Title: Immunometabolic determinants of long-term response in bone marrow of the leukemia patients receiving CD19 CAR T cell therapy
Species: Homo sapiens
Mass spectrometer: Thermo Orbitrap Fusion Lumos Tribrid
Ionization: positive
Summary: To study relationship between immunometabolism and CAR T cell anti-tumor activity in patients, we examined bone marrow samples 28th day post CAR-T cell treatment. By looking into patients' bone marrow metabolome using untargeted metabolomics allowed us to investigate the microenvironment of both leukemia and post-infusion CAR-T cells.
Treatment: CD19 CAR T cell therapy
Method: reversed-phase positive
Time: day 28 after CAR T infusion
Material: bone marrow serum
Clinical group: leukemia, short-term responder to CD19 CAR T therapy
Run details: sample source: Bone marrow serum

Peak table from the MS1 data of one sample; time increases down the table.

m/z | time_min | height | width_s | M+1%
142.0247 | 1.50 | 1.2e6 | 2 | -
157.0719 | 1.50 | 1.0e6 | 3 | -
138.0427 | 1.50 | 9.6e5 | 2 | -
287.1832 | 1.50 | 9.5e5 | 2 | -
504.0470 | 1.50 | 9.4e5 | 3 | -
514.0374 | 1.50 | 8.2e5 | 4 | -
269.1724 | 1.50 | 7.9e5 | 2 | -
216.1230 | 1.50 | 7.7e5 | 2 | -
159.0276 | 1.51 | 1.4e6 | 2 | -
158.1539 | 1.51 | 1.1e6 | 2 | -
148.0426 | 1.51 | 7.0e5 | 3 | -
205.0286 | 1.52 | 2.8e6 | 3 | -
242.9979 | 1.52 | 1.8e6 | 3 | -
233.9822 | 1.52 | 1.2e6 | 2 | -
313.0240 | 1.52 | 1.0e6 | 2 | -
314.0232 | 1.52 | 9.5e5 | 2 | -
174.9914 | 1.52 | 9.3e5 | 3 | -
135.0028 | 1.52 | 9.0e5 | 3 | -
142.9818 | 1.52 | 8.7e5 | 3 | -
354.0412 | 1.52 | 8.5e5 | 5 | -
170.9766 | 1.53 | 3.2e6 | 4 | -
141.9586 | 1.53 | 3.1e6 | 11 | -
125.9862 | 1.53 | 1.1e6 | 15 | -
128.9507 | 1.53 | 8.4e5 | 13 | -
188.9874 | 1.53 | 8.0e5 | 3 | -
367.9914 | 1.53 | 6.7e5 | 3 | -
116.9661 | 1.54 | 1.7e6 | 7 | -
132.0365 | 1.54 | 7.0e5 | 2 | -
421.0397 | 1.54 | 9.8e5 | 3 | -
340.0025 | 1.54 | 8.6e5 | 3 | -
533.0667 | 1.55 | 2.0e6 | 6 | 27
241.0234 | 1.55 | 1.8e6 | 6 | -
555.0486 | 1.55 | 1.7e6 | 5 | 22
116.0705 | 1.55 | 8.7e5 | 12 | -
235.0154 | 1.55 | 7.7e5 | 5 | -
437.0283 | 1.56 | 2.8e6 | 5 | 20
179.0489 | 1.56 | 2.1e6 | 5 | 7
446.0231 | 1.56 | 2.1e6 | 5 | -
197.0594 | 1.56 | 2.1e6 | 5 | 10
131.0307 | 1.56 | 2.0e6 | 3 | -
